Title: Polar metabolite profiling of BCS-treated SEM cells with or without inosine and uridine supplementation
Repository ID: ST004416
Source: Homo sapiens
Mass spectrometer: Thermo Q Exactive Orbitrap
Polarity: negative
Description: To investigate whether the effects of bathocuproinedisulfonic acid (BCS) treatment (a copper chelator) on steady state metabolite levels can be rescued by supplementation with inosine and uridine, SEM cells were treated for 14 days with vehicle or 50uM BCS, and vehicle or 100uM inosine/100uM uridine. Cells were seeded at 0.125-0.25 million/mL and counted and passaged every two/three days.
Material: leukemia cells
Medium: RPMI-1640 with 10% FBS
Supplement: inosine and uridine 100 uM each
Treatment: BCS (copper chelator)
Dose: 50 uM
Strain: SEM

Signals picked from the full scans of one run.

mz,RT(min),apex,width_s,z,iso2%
605.002,6.55,1.3e5,10,-,-
428.933,6.55,1.3e5,8,-,-
395.007,6.55,1.2e5,19,-,-
151.997,6.55,1.2e5,12,-,-
427.940,6.55,1.1e5,23,-,-
541.085,6.55,1.1e5,14,-,-
537.090,6.55,1.1e5,17,-,-
365.073,6.55,9.3e4,13,-,-
505.064,6.56,1.5e6,17,1,-
339.200,6.56,6.0e5,83,-,-
504.067,6.56,3.1e5,21,-,-
200.998,6.56,2.7e5,110,-,-
381.031,6.56,2.4e5,20,-,-
191.057,6.56,2.3e5,14,-,-
96.009,6.56,1.8e5,73,-,-
574.110,6.56,1.6e5,16,-,-
152.982,6.56,1.4e5,36,-,-
474.086,6.56,1.2e5,19,-,-
441.052,6.56,1.2e5,20,-,-
808.122,6.56,1.1e5,13,-,-
389.017,6.56,9.8e4,14,-,-
409.025,6.56,9.7e4,14,-,-
478.073,6.56,8.5e4,19,-,-
255.233,6.58,1.2e6,116,-,-
401.057,6.58,6.9e5,29,1,-
382.063,6.58,4.2e5,22,-,-
410.046,6.58,3.9e5,24,1,-
440.085,6.58,2.1e5,29,-,-
395.172,6.58,1.9e5,7,-,-
173.047,6.58,1.5e5,36,-,-
164.990,6.58,1.5e5,35,-,-
131.000,6.58,1.2e5,7,-,-
207.030,6.58,1.2e5,32,-,-
202.036,6.58,1.1e5,9,-,-
449.038,6.58,1.0e5,7,-,-
233.067,6.58,9.9e4,13,-,-
493.100,6.58,9.8e4,8,-,-
108.005,6.58,8.9e4,9,-,-
425.057,6.60,6.9e5,14,-,-
331.048,6.60,5.4e5,29,-,-
390.049,6.60,5.2e5,21,1,-
257.031,6.60,5.1e5,16,-,-
422.003,6.60,3.3e5,27,-,-
221.031,6.60,2.3e5,9,-,-
478.088,6.60,1.8e5,25,-,-
129.032,6.60,1.6e5,31,-,-
347.043,6.60,1.4e5,15,-,-
427.958,6.60,1.2e5,29,-,-
256.023,6.60,1.2e5,7,-,-
232.047,6.60,1.2e5,17,-,-
419.082,6.60,1.2e5,15,-,-
330.052,6.60,1.1e5,17,-,-
625.951,6.62,5.3e5,22,1,-
433.043,6.62,4.8e5,14,-,-
349.058,6.62,4.6e5,24,-,-
325.998,6.62,2.7e5,19,-,-
364.053,6.62,2.5e5,17,-,-
291.008,6.62,2.1e5,17,-,-
391.088,6.62,1.8e5,26,-,-
249.025,6.62,1.3e5,21,-,-
350.054,6.64,6.2e5,22,-,-
584.977,6.64,1.8e5,16,-,-
848.607,6.64,1.8e5,17,-,-
503.084,6.64,1.7e5,16,-,-
204.052,6.64,1.6e5,13,-,-
115.041,6.64,1.3e5,29,-,-
210.034,6.64,1.3e5,17,-,-
230.067,6.64,1.2e5,14,-,-
846.591,6.64,1.2e5,24,-,-
432.047,6.64,1.0e5,8,-,-
318.052,6.64,1.0e5,12,-,-
173.083,6.66,4.7e5,14,-,-
377.072,6.66,2.2e5,17,-,-
127.041,6.66,1.9e5,21,-,-
403.061,6.66,1.8e5,17,-,-
451.090,6.66,1.4e5,23,-,-
521.059,6.66,1.1e5,9,-,-
260.987,6.66,1.1e5,14,-,-
95.014,6.66,9.8e4,20,-,-
408.059,6.68,2.9e5,17,-,-
820.574,6.68,1.6e5,32,-,-
426.059,6.68,1.4e5,14,-,-
191.040,6.70,5.7e5,58,-,-
228.994,6.70,3.2e5,23,-,-
151.998,6.70,1.8e5,16,-,-
145.052,6.70,1.6e5,30,-,-
404.087,6.70,1.6e5,17,-,-
422.996,6.70,1.6e5,38,-,-
443.067,6.70,1.5e5,15,-,-
345.027,6.70,1.1e5,9,-,-
212.998,6.70,1.1e5,22,-,-
226.997,6.72,9.8e5,22,-,-
403.555,6.72,1.9e5,19,-,-
165.021,6.72,1.6e5,24,-,-
361.078,6.72,1.5e5,39,-,-
144.008,6.72,1.3e5,10,-,-
253.093,6.72,1.2e5,21,-,-
216.052,6.72,9.6e4,6,-,-
249.062,6.74,4.1e5,24,-,-
465.105,6.74,3.2e5,10,-,-
427.054,6.74,3.0e5,19,-,-
389.073,6.74,1.7e5,24,-,-
509.095,6.74,1.4e5,13,-,-
72.993,6.74,9.7e4,10,-,-
404.045,6.74,9.4e4,10,-,-
207.015,6.74,9.3e4,14,-,-
413.074,6.76,5.7e5,9,-,-
405.084,6.76,5.6e5,22,-,-
394.068,6.76,4.7e5,9,-,-
378.048,6.76,4.2e5,24,-,-
379.068,6.76,2.2e5,29,-,-
410.075,6.76,1.9e5,9,-,-
409.079,6.76,1.6e5,16,-,-
412.078,6.76,1.5e5,7,-,-
82.030,6.76,1.1e5,17,-,-
527.105,6.76,8.9e4,6,-,-
394.080,6.76,8.8e4,6,-,-
433.079,6.78,4.7e5,27,-,-
399.095,6.78,4.5e5,8,-,-
377.053,6.78,3.2e5,23,-,-
331.067,6.78,2.7e5,35,-,-
393.049,6.78,2.1e5,12,-,-
267.072,6.78,1.8e5,14,-,-
100.986,6.78,1.3e5,29,-,-
202.073,6.78,9.3e4,8,-,-
249.042,6.80,6.6e5,31,-,-
167.022,6.80,5.0e5,13,-,-
495.079,6.80,3.9e5,16,-,-
383.064,6.80,3.2e5,12,-,-
354.057,6.80,2.3e5,45,-,-
263.041,6.80,2.2e5,19,-,-
321.064,6.80,1.8e5,10,-,-
323.079,6.80,1.7e5,14,-,-
248.046,6.80,1.7e5,20,-,-
387.078,6.80,1.2e5,8,-,-
439.090,6.80,1.0e5,10,-,-
156.014,6.80,9.2e4,9,-,-
365.053,6.82,1.2e6,9,-,-
366.073,6.82,1.0e6,12,-,-
71.014,6.82,6.5e5,9,-,-
277.037,6.82,6.3e5,10,-,-
369.084,6.82,6.2e5,9,-,-
449.074,6.82,5.9e5,29,-,-
477.069,6.82,5.8e5,27,-,-
201.052,6.82,4.9e5,14,-,-
352.057,6.82,4.7e5,49,-,-
380.064,6.82,3.3e5,7,-,-
382.052,6.82,3.0e5,12,-,-
364.057,6.82,2.6e5,7,-,-
448.078,6.82,1.8e5,26,-,-
319.067,6.82,1.7e5,8,-,-
276.041,6.82,1.6e5,7,-,-
368.088,6.82,1.6e5,7,-,-
172.959,6.82,1.3e5,10,-,-
361.058,6.82,1.2e5,14,-,-
435.094,6.82,1.2e5,9,-,-
476.072,6.82,1.1e5,15,-,-
81.046,6.82,1.1e5,14,-,-
641.017,6.84,3.3e5,9,-,-
467.085,6.84,2.1e5,35,-,-
379.032,6.84,1.7e5,23,-,-
212.974,6.84,1.4e5,12,-,-
338.078,6.86,1.1e6,12,-,-
664.118,6.86,3.7e5,8,-,-
421.079,6.86,2.4e5,14,-,-
397.008,6.86,1.2e5,8,-,-
283.264,6.87,6.1e5,75,1,-
98.025,6.87,2.5e5,65,-,-
256.237,6.87,2.3e5,76,-,-
205.160,6.87,1.9e5,61,-,-
308.066,6.89,1.6e6,16,-,-
135.021,6.89,2.3e5,7,-,-
163.012,6.89,1.4e5,6,-,-
117.021,6.91,1.2e6,8,-,-
166.016,6.91,3.0e5,43,-,-
135.042,6.91,2.6e5,28,-,-
227.202,6.91,2.4e5,12,-,-
184.962,6.91,1.8e5,21,-,-
357.068,6.91,1.6e5,10,-,-
163.047,6.91,1.5e5,7,-,-
161.027,6.91,1.2e5,9,-,-
316.991,6.93,1.5e6,15,-,-
135.026,6.93,1.4e6,16,-,-
313.023,6.93,9.2e5,13,-,-
135.024,6.93,4.6e5,17,-,-
141.020,6.93,3.7e5,16,-,-
271.067,6.93,2.8e5,10,-,-
354.068,6.93,2.5e5,19,-,-
203.038,6.93,2.5e5,14,-,-
106.997,6.93,2.5e5,20,-,-
163.039,6.93,2.3e5,29,-,-
291.083,6.93,2.0e5,24,-,-
558.997,6.93,1.9e5,7,-,-
336.327,6.93,1.8e5,45,-,-
85.004,6.93,1.7e5,52,-,-
353.008,6.93,1.3e5,14,-,-
100.008,6.93,1.3e5,16,-,-
263.058,6.95,1.5e6,24,1,-
157.013,6.95,4.6e5,17,-,-
329.073,6.95,4.0e5,12,-,-
